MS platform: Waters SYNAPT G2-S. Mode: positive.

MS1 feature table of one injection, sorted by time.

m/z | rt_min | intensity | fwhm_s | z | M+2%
331.215 | 10.56 | 1.8e3 | 23 | - | -
214.253 | 10.61 | 3.1e3 | 241 | - | -
133.068 | 10.61 | 2.3e3 | 43 | - | -
513.323 | 10.61 | 2.1e3 | 37 | - | -
327.229 | 10.61 | 2.1e3 | 122 | - | -
629.550 | 10.68 | 1.4e4 | 14 | - | -
792.561 | 10.68 | 4.5e3 | 64 | - | -
706.494 | 10.68 | 2.5e3 | 20 | - | -
293.174 | 10.68 | 2.2e3 | 37 | - | -
648.437 | 10.68 | 2.2e3 | 58 | - | -
195.149 | 10.68 | 2.0e3 | 49 | - | -
516.301 | 10.68 | 1.9e3 | 43 | - | -
551.409 | 10.74 | 1.0e4 | 17 | - | -
567.384 | 10.74 | 7.7e3 | 17 | - | -
195.124 | 10.74 | 2.6e3 | 361 | - | -
713.973 | 10.74 | 2.0e3 | 49 | - | -
421.333 | 10.74 | 2.0e3 | 32 | - | -
392.290 | 10.79 | 3.5e3 | 35 | - | -
321.131 | 10.79 | 2.6e3 | 219 | - | -
528.405 | 10.79 | 2.5e3 | 63 | - | -
336.129 | 10.79 | 2.4e3 | 194 | - | -
433.331 | 10.79 | 2.2e3 | 50 | - | -
152.989 | 10.79 | 2.2e3 | 78 | - | -
654.410 | 10.79 | 1.9e3 | 32 | - | -
684.203 | 10.84 | 1.2e4 | 93 | 1 | 52
860.614 | 10.84 | 8.3e3 | 12 | - | -
639.900 | 10.84 | 2.3e3 | 145 | - | -
656.534 | 10.84 | 2.1e3 | 95 | - | -
416.373 | 10.84 | 1.8e3 | 32 | - | -
569.368 | 10.89 | 9.7e3 | 12 | - | -
151.097 | 10.89 | 2.4e3 | 26 | - | -
121.101 | 10.89 | 2.2e3 | 35 | - | -
628.955 | 10.89 | 2.0e3 | 105 | - | -
781.619 | 10.94 | 1.4e4 | 18 | 1 | -
563.464 | 10.94 | 1.1e4 | 15 | 1 | -
823.608 | 10.94 | 1.0e4 | 15 | - | -
807.635 | 10.94 | 7.8e3 | 12 | - | -
285.242 | 10.94 | 3.3e3 | 35 | - | -
556.442 | 10.99 | 2.0e3 | 90 | - | -
385.234 | 10.99 | 1.8e3 | 58 | - | -
784.582 | 11.04 | 8.7e3 | 14 | - | -
651.470 | 11.04 | 2.2e3 | 81 | - | -
705.938 | 11.04 | 2.2e3 | 75 | - | -
74.097 | 11.04 | 2.0e3 | 49 | - | -
595.371 | 11.09 | 3.2e3 | 168 | - | -
465.340 | 11.09 | 2.7e3 | 226 | - | -
692.464 | 11.17 | 2.4e3 | 104 | - | -
617.886 | 11.17 | 2.2e3 | 35 | - | -
601.875 | 11.17 | 2.2e3 | 107 | - | -
302.248 | 11.22 | 2.0e3 | 14 | - | -
617.514 | 11.27 | 6.3e3 | 15 | - | -
447.346 | 11.32 | 1.9e3 | 34 | - | -
609.282 | 11.32 | 1.9e3 | 58 | - | -
790.549 | 11.37 | 3.5e3 | 12 | - | -
312.167 | 11.37 | 2.2e3 | 136 | - | -
751.524 | 11.42 | 9.8e3 | 12 | 1 | -
823.608 | 11.42 | 8.2e3 | 15 | - | -
878.586 | 11.42 | 7.9e3 | 15 | 1 | -
807.635 | 11.42 | 7.3e3 | 12 | - | -
104.107 | 11.42 | 2.5e3 | 84 | - | -
538.521 | 11.42 | 2.5e3 | 87 | - | -
906.686 | 11.42 | 2.1e3 | 73 | - | -
665.531 | 11.52 | 3.6e3 | 99 | - | -
665.517 | 11.52 | 3.5e3 | 17 | - | -
341.304 | 11.57 | 2.5e3 | 14 | - | -
261.148 | 11.57 | 2.1e3 | 40 | - | -
503.309 | 11.57 | 2.1e3 | 52 | - | -
560.503 | 11.65 | 3.5e3 | 99 | - | -
308.207 | 11.65 | 2.9e3 | 238 | - | -
587.868 | 11.65 | 2.5e3 | 215 | - | -
121.967 | 11.65 | 2.4e3 | 184 | - | -
670.560 | 11.65 | 2.1e3 | 64 | - | -
676.517 | 11.65 | 1.9e3 | 43 | - | -
607.441 | 11.70 | 2.7e3 | 35 | - | -
722.500 | 11.70 | 2.3e3 | 49 | - | -
556.442 | 11.70 | 2.2e3 | 40 | - | -
338.231 | 11.70 | 2.0e3 | 87 | - | -
215.125 | 11.75 | 1.4e4 | 238 | - | -
148.112 | 11.75 | 3.4e3 | 750 | - | -
267.158 | 11.75 | 2.3e3 | 81 | - | -
303.232 | 11.75 | 2.3e3 | 26 | - | -
692.464 | 11.75 | 2.2e3 | 26 | - | -
225.179 | 11.75 | 1.9e3 | 40 | - | -
277.105 | 11.80 | 2.7e3 | 215 | - | -
667.414 | 11.80 | 2.6e3 | 160 | - | -
353.267 | 11.80 | 2.1e3 | 35 | - | -
229.141 | 11.85 | 1.2e4 | 245 | - | -
852.587 | 11.85 | 7.0e3 | 15 | - | -
836.607 | 11.85 | 3.6e3 | 20 | - | -
576.476 | 11.85 | 3.0e3 | 90 | - | -
692.491 | 11.85 | 2.9e3 | 145 | - | -
230.165 | 11.85 | 2.8e3 | 222 | - | -
651.471 | 11.85 | 2.4e3 | 55 | - | -
591.435 | 11.85 | 2.2e3 | 81 | - | -
433.331 | 11.85 | 2.1e3 | 47 | - | -
625.921 | 11.85 | 2.0e3 | 15 | - | -
535.469 | 11.85 | 1.9e3 | 55 | - | -
1184.846 | 11.85 | 1.8e3 | 26 | - | -
314.278 | 11.90 | 2.8e3 | 34 | - | -
713.974 | 11.90 | 2.1e3 | 44 | - | -
441.324 | 11.95 | 2.5e3 | 29 | - | -
799.557 | 11.95 | 2.2e3 | 64 | - | -
648.439 | 12.00 | 2.5e3 | 58 | - | -
666.638 | 12.00 | 2.1e3 | 32 | - | -
709.496 | 12.00 | 1.9e3 | 35 | - | -
335.125 | 12.05 | 9.6e3 | 413 | - | -
164.129 | 12.05 | 3.6e3 | 222 | - | -
302.248 | 12.05 | 2.4e3 | 64 | - | -
74.097 | 12.05 | 2.3e3 | 35 | - | -
123.117 | 12.05 | 1.8e3 | 23 | - | -
696.649 | 12.13 | 1.2e4 | 78 | 1 | -
152.989 | 12.13 | 2.2e3 | 93 | - | -
195.149 | 12.13 | 2.0e3 | 78 | - | -
516.302 | 12.13 | 2.0e3 | 38 | - | -
129.103 | 12.13 | 1.9e3 | 23 | - | -
746.569 | 12.18 | 1.0e4 | 17 | - | -
701.533 | 12.18 | 2.4e3 | 52 | - | -
151.097 | 12.18 | 2.3e3 | 46 | - | -
605.550 | 12.23 | 1.2e4 | 17 | - | -
267.172 | 12.23 | 2.1e3 | 55 | - | -
656.536 | 12.28 | 5.2e3 | 29 | - | -
602.522 | 12.28 | 4.5e3 | 29 | - | -
280.263 | 12.28 | 2.0e3 | 102 | - | -
565.424 | 12.33 | 8.1e3 | 15 | - | -
566.427 | 12.33 | 4.9e3 | 46 | - | -
214.090 | 12.33 | 3.7e3 | 756 | - | -
749.038 | 12.33 | 1.9e3 | 29 | - | -
262.114 | 12.38 | 3.6e3 | 241 | - | -
718.510 | 12.38 | 2.2e3 | 32 | - | -
609.282 | 12.38 | 1.9e3 | 46 | - | -
799.669 | 12.43 | 9.9e3 | 12 | - | -
639.899 | 12.43 | 2.5e3 | 55 | - | -
683.494 | 12.43 | 2.2e3 | 14 | - | -
437.313 | 12.43 | 2.1e3 | 79 | - | -
123.044 | 12.43 | 2.0e3 | 26 | - | -
643.522 | 12.49 | 2.2e3 | 38 | - | -
344.228 | 12.49 | 2.1e3 | 63 | - | -
317.115 | 12.54 | 3.4e3 | 222 | - | -
121.102 | 12.54 | 2.2e3 | 104 | - | -
670.451 | 12.54 | 2.1e3 | 17 | - | -
233.078 | 12.61 | 8.8e3 | 399 | - | -
773.651 | 12.61 | 7.0e3 | 14 | - | -
811.607 | 12.61 | 3.2e3 | 14 | - | -
744.581 | 12.61 | 2.0e3 | 20 | - | -
266.173 | 12.66 | 2.5e3 | 197 | - | -
717.560 | 12.66 | 2.0e3 | 38 | - | -
588.551 | 12.72 | 5.5e3 | 104 | - | -
734.530 | 12.72 | 3.1e3 | 44 | - | -
557.348 | 12.72 | 3.0e3 | 238 | - | -
604.525 | 12.72 | 2.9e3 | 78 | - | -
132.102 | 12.72 | 2.1e3 | 87 | - | -
327.229 | 12.72 | 1.9e3 | 49 | - | -
619.527 | 12.77 | 2.7e3 | 12 | - | -
74.097 | 12.77 | 2.3e3 | 35 | - | -
661.491 | 12.77 | 2.1e3 | 52 | - | -
144.982 | 12.82 | 2.8e3 | 216 | - | -
601.875 | 12.82 | 2.5e3 | 67 | - | -
653.907 | 12.87 | 4.2e3 | 750 | - | -
620.471 | 12.87 | 2.2e3 | 29 | - | -
709.496 | 12.87 | 2.0e3 | 32 | - | -
427.283 | 12.87 | 2.0e3 | 93 | - | -
121.040 | 12.92 | 3.1e3 | 229 | - | -
604.500 | 12.92 | 2.1e3 | 23 | - | -
150.113 | 12.97 | 7.9e3 | 294 | - | -
464.836 | 12.97 | 3.5e3 | 238 | - | -
309.204 | 13.02 | 3.7e3 | 241 | - | -
303.232 | 13.02 | 2.2e3 | 26 | - | -
799.669 | 13.10 | 8.0e3 | 17 | - | -
139.087 | 13.10 | 2.6e3 | 213 | - | -
85.101 | 13.10 | 2.1e3 | 46 | - | -
151.097 | 13.15 | 2.1e3 | 43 | - | -
344.228 | 13.15 | 1.9e3 | 23 | - | -
340.761 | 13.20 | 4.4e3 | 769 | - | -
543.340 | 13.20 | 2.8e3 | 191 | - | -
383.110 | 13.25 | 4.3e3 | 379 | - | -
161.096 | 13.25 | 2.8e3 | 261 | - | -
573.359 | 13.25 | 2.4e3 | 219 | - | -
351.254 | 13.30 | 3.9e3 | 779 | - | -
609.881 | 13.30 | 3.2e3 | 226 | - | -
705.437 | 13.30 | 3.2e3 | 750 | - | -
645.400 | 13.30 | 3.2e3 | 238 | - | -
521.332 | 13.30 | 2.9e3 | 235 | - | -
727.450 | 13.30 | 2.8e3 | 222 | - | -
400.254 | 13.35 | 3.9e3 | 384 | - | -
675.920 | 13.35 | 3.2e3 | 753 | - | -
472.321 | 13.35 | 2.8e3 | 238 | - | -
350.254 | 13.40 | 8.3e3 | 506 | - | -
569.433 | 13.40 | 4.2e3 | 58 | - | -
326.378 | 13.40 | 3.9e3 | 271 | - | -
250.178 | 13.40 | 3.9e3 | 280 | - | -
661.411 | 13.40 | 3.7e3 | 251 | - | -
660.438 | 13.40 | 3.2e3 | 200 | - | -
297.241 | 13.40 | 3.0e3 | 244 | - | -
402.358 | 13.45 | 1.3e4 | 593 | - | -
711.505 | 13.45 | 1.3e4 | 376 | 2 | -
428.374 | 13.45 | 1.3e4 | 593 | 1 | -
733.523 | 13.45 | 1.2e4 | 44 | 2 | -
755.535 | 13.45 | 8.9e3 | 140 | 2 | -
708.492 | 13.45 | 6.6e3 | 215 | - | -
284.331 | 13.45 | 6.2e3 | 457 | - | -
619.470 | 13.45 | 4.9e3 | 151 | - | -
778.045 | 13.45 | 3.7e3 | 108 | - | -
512.415 | 13.45 | 3.4e3 | 232 | - | -
799.557 | 13.45 | 3.3e3 | 50 | - | -
535.400 | 13.50 | 8.5e3 | 174 | 2 | -
814.075 | 13.50 | 6.8e3 | 32 | - | -
473.320 | 13.50 | 6.6e3 | 145 | - | -
557.915 | 13.50 | 6.3e3 | 226 | - | -
964.713 | 13.50 | 6.1e3 | 29 | - | -
731.522 | 13.50 | 5.8e3 | 133 | 1 | -
876.661 | 13.50 | 5.4e3 | 26 | - | -
1008.740 | 13.50 | 5.1e3 | 29 | - | -
1052.767 | 13.50 | 5.0e3 | 26 | - | -
1096.793 | 13.50 | 5.0e3 | 26 | - | -
1140.820 | 13.50 | 5.0e3 | 23 | - | -
920.687 | 13.50 | 4.9e3 | 26 | - | -
1184.846 | 13.50 | 4.2e3 | 26 | - | -
475.323 | 13.50 | 4.2e3 | 206 | - | -
239.149 | 13.50 | 3.6e3 | 769 | - | -
857.602 | 13.50 | 3.4e3 | 17 | - | -
562.915 | 13.58 | 6.0e3 | 26 | 2 | -
584.928 | 13.58 | 5.8e3 | 38 | 2 | -
700.560 | 13.58 | 5.8e3 | 23 | - | -
388.394 | 13.58 | 5.7e3 | 212 | - | -
832.633 | 13.58 | 5.2e3 | 26 | - | -
503.324 | 13.58 | 4.9e3 | 40 | - | -
606.941 | 13.58 | 4.7e3 | 29 | - | -
673.487 | 13.58 | 4.7e3 | 50 | - | -
744.579 | 13.58 | 4.5e3 | 61 | - | -
529.371 | 13.58 | 4.2e3 | 254 | - | -
651.471 | 13.58 | 4.2e3 | 29 | - | -
714.587 | 13.58 | 3.9e3 | 20 | - | -
647.934 | 13.58 | 3.9e3 | 101 | - | -
444.333 | 13.58 | 3.7e3 | 248 | - | -
783.573 | 13.63 | 1.4e4 | 81 | 1 | -
505.388 | 13.63 | 9.2e3 | 41 | 2 | -
518.889 | 13.63 | 6.6e3 | 35 | 2 | -
540.902 | 13.63 | 6.4e3 | 35 | - | -
497.380 | 13.63 | 5.4e3 | 104 | - | -
629.510 | 13.63 | 4.8e3 | 87 | - | -
474.863 | 13.63 | 4.6e3 | 32 | - | -
906.685 | 13.63 | 4.4e3 | 17 | - | -
735.523 | 13.63 | 3.9e3 | 38 | - | -
352.321 | 13.63 | 3.8e3 | 32 | - | -
533.386 | 13.63 | 3.7e3 | 219 | - | -
772.612 | 13.68 | 1.1e4 | 38 | 1 | -
728.591 | 13.68 | 9.6e3 | 38 | 1 | -
393.299 | 13.68 | 8.8e3 | 379 | - | -
391.285 | 13.68 | 8.8e3 | 186 | - | -
368.425 | 13.68 | 8.7e3 | 32 | - | -
113.133 | 13.68 | 8.3e3 | 261 | - | -
455.337 | 13.68 | 6.8e3 | 165 | - | -
167.034 | 13.68 | 6.6e3 | 177 | - | -
640.536 | 13.68 | 5.9e3 | 29 | - | -
279.159 | 13.68 | 5.8e3 | 67 | - | -
336.326 | 13.68 | 5.5e3 | 207 | - | -
656.540 | 13.68 | 5.1e3 | 67 | - | -
268.263 | 13.68 | 4.9e3 | 306 | - | -
293.174 | 13.68 | 3.8e3 | 64 | - | -
71.086 | 13.73 | 8.5e3 | 270 | - | -
85.101 | 13.73 | 5.4e3 | 38 | - | -
690.534 | 13.73 | 5.0e3 | 78 | - | -
596.508 | 13.73 | 4.8e3 | 32 | - | -
141.164 | 13.73 | 4.2e3 | 21 | - | -
95.086 | 13.73 | 4.0e3 | 47 | - | -
383.330 | 13.73 | 3.9e3 | 32 | - | -
275.164 | 13.78 | 1.4e4 | 52 | 1 | -
182.190 | 13.78 | 4.4e3 | 401 | - | -
716.550 | 13.78 | 4.0e3 | 58 | - | -
604.506 | 13.83 | 1.4e4 | 76 | - | -
709.536 | 13.83 | 1.3e4 | 73 | 1 | -
312.326 | 13.83 | 1.1e4 | 367 | - | -
471.287 | 13.83 | 1.0e4 | 165 | - | -
300.290 | 13.83 | 9.9e3 | 180 | - | -
653.572 | 13.83 | 7.9e3 | 73 | - | -
747.571 | 13.83 | 7.2e3 | 18 | 1 | -
303.305 | 13.83 | 6.9e3 | 191 | - | -
769.601 | 13.83 | 5.4e3 | 64 | - | -
327.253 | 13.83 | 5.1e3 | 43 | - | -
411.348 | 13.83 | 4.9e3 | 23 | - | -
226.216 | 13.83 | 4.3e3 | 58 | - | -
329.323 | 13.83 | 3.9e3 | 29 | - | -
664.622 | 13.83 | 3.7e3 | 12 | - | -
477.302 | 13.83 | 3.4e3 | 15 | - | -
337.273 | 13.88 | 1.1e4 | 55 | - | -
729.565 | 13.88 | 7.9e3 | 75 | 1 | -
745.540 | 13.88 | 6.9e3 | 84 | 1 | -
638.571 | 13.88 | 6.6e3 | 32 | - | -
724.607 | 13.88 | 6.6e3 | 70 | - | -
433.332 | 13.88 | 5.6e3 | 41 | - | -
254.248 | 13.88 | 5.5e3 | 90 | - | -
564.644 | 13.88 | 5.3e3 | 32 | - | -
621.444 | 13.88 | 5.1e3 | 261 | - | -
652.587 | 13.88 | 4.6e3 | 20 | - | -
284.266 | 13.88 | 4.6e3 | 90 | - | -
439.378 | 13.88 | 4.5e3 | 17 | - | -
447.346 | 13.88 | 4.4e3 | 50 | - | -
491.373 | 13.88 | 4.1e3 | 58 | - | -
664.587 | 13.88 | 3.9e3 | 15 | - | -
494.565 | 13.93 | 8.6e3 | 43 | - | -
366.373 | 13.93 | 7.5e3 | 136 | - | -
485.302 | 13.93 | 7.1e3 | 238 | - | -
621.482 | 13.93 | 5.5e3 | 26 | - | -
605.477 | 13.93 | 4.7e3 | 58 | - | -
680.617 | 13.93 | 4.4e3 | 29 | - | -
696.575 | 13.93 | 4.3e3 | 52 | - | -
640.621 | 13.93 | 4.1e3 | 23 | - | -
312.298 | 13.93 | 3.9e3 | 44 | - | -
712.607 | 13.98 | 1.2e4 | 76 | 1 | -
943.699 | 13.98 | 7.2e3 | 29 | - | -
749.587 | 13.98 | 7.1e3 | 64 | - | -
427.304 | 13.98 | 6.5e3 | 402 | - | -
677.479 | 13.98 | 4.4e3 | 55 | - | -
409.379 | 13.98 | 3.8e3 | 17 | - | -
631.553 | 14.06 | 1.2e4 | 14 | - | -
355.284 | 14.06 | 1.2e4 | 95 | - | -
670.559 | 14.06 | 1.1e4 | 66 | - | -
649.478 | 14.06 | 1.1e4 | 67 | 1 | -
411.310 | 14.06 | 9.8e3 | 154 | - | -
691.495 | 14.06 | 9.6e3 | 84 | 1 | -
811.600 | 14.06 | 9.5e3 | 64 | 1 | -
628.550 | 14.06 | 9.1e3 | 70 | - | -
631.527 | 14.06 | 8.5e3 | 61 | - | -
327.289 | 14.06 | 7.6e3 | 87 | - | -
576.474 | 14.06 | 5.0e3 | 69 | - | -
647.506 | 14.06 | 4.9e3 | 26 | - | -
548.472 | 14.06 | 4.5e3 | 44 | - | -
726.623 | 14.11 | 1.3e4 | 61 | 1 | -
309.326 | 14.11 | 9.2e3 | 17 | - | -
654.572 | 14.11 | 7.8e3 | 73 | - | -
609.383 | 14.11 | 6.0e3 | 292 | - | -
765.564 | 14.11 | 5.7e3 | 32 | - | -
749.562 | 14.11 | 5.4e3 | 47 | - | -
647.494 | 14.11 | 5.0e3 | 26 | - | -
269.248 | 14.11 | 4.7e3 | 70 | - | -
780.633 | 14.11 | 4.5e3 | 35 | - | -
735.515 | 14.11 | 4.3e3 | 41 | - | -
519.440 | 14.11 | 4.1e3 | 38 | - | -
529.459 | 14.11 | 3.9e3 | 32 | - | -
660.486 | 14.16 | 1.1e4 | 26 | - | -
563.466 | 14.16 | 8.8e3 | 142 | - | -
675.511 | 14.16 | 8.4e3 | 90 | 1 | -
536.613 | 14.16 | 7.3e3 | 52 | - | -
548.612 | 14.16 | 6.4e3 | 49 | - | -
773.571 | 14.16 | 6.1e3 | 50 | - | -
285.242 | 14.16 | 5.7e3 | 72 | - | -
757.594 | 14.16 | 5.5e3 | 44 | - | -
549.449 | 14.16 | 5.1e3 | 44 | - | -
296.295 | 14.16 | 4.7e3 | 81 | - | -
738.624 | 14.16 | 4.3e3 | 58 | - | -
678.475 | 14.16 | 4.0e3 | 286 | - | -
397.295 | 14.21 | 6.0e3 | 142 | - | -
638.609 | 14.21 | 5.3e3 | 32 | - | -
517.460 | 14.21 | 5.2e3 | 61 | - | -
763.552 | 14.21 | 4.9e3 | 67 | - | -
682.632 | 14.21 | 4.9e3 | 44 | - | -
701.533 | 14.21 | 4.7e3 | 66 | - | -
479.373 | 14.21 | 4.1e3 | 18 | - | -
610.184 | 14.26 | 4.6e3 | 32 | - | -
589.480 | 14.31 | 1.3e4 | 81 | 1 | -
641.512 | 14.31 | 1.3e4 | 87 | - | -
787.587 | 14.31 | 1.2e4 | 44 | 1 | -
771.610 | 14.31 | 1.2e4 | 44 | - | -
766.654 | 14.31 | 9.3e3 | 41 | - | -
635.498 | 14.31 | 8.8e3 | 52 | - | -
561.451 | 14.31 | 7.4e3 | 122 | - | -
587.466 | 14.31 | 6.3e3 | 64 | - | -
722.519 | 14.31 | 5.1e3 | 46 | - | -
647.524 | 14.31 | 5.0e3 | 18 | - | -
551.539 | 14.31 | 4.6e3 | 52 | - | -
797.628 | 14.36 | 1.4e4 | 41 | 1 | -
493.388 | 14.36 | 1.3e4 | 49 | - | -
743.456 | 14.36 | 1.2e4 | 52 | 1 | -
792.669 | 14.36 | 1.2e4 | 38 | - | -
577.481 | 14.36 | 9.0e3 | 93 | - | -
736.540 | 14.36 | 7.2e3 | 75 | - | -
665.529 | 14.36 | 7.2e3 | 72 | - | -
559.514 | 14.36 | 6.6e3 | 69 | - | -
579.361 | 14.36 | 6.6e3 | 186 | - | -
749.536 | 14.36 | 5.5e3 | 90 | - | -
841.639 | 14.36 | 5.4e3 | 113 | - | -
281.248 | 14.36 | 4.5e3 | 69 | - | -
536.475 | 14.36 | 4.3e3 | 47 | - | -
537.534 | 14.42 | 1.4e4 | 66 | - | -
615.496 | 14.42 | 1.3e4 | 93 | 1 | -
737.562 | 14.42 | 1.0e4 | 43 | 1 | 92
689.530 | 14.42 | 1.0e4 | 90 | - | -
697.652 | 14.42 | 9.1e3 | 66 | - | -
469.351 | 14.42 | 8.6e3 | 95 | - | -
748.545 | 14.42 | 8.4e3 | 107 | - | -
441.322 | 14.42 | 8.1e3 | 107 | - | -
538.523 | 14.42 | 7.6e3 | 75 | - | -
681.601 | 14.42 | 7.3e3 | 40 | - | -
560.505 | 14.42 | 7.1e3 | 75 | - | -
575.467 | 14.42 | 6.4e3 | 69 | - | -
717.509 | 14.42 | 5.1e3 | 90 | - | -
451.342 | 14.42 | 5.0e3 | 70 | - | -
710.594 | 14.42 | 4.6e3 | 66 | - | -
483.368 | 14.47 | 1.2e4 | 101 | - | -
631.559 | 14.47 | 7.6e3 | 49 | - | -
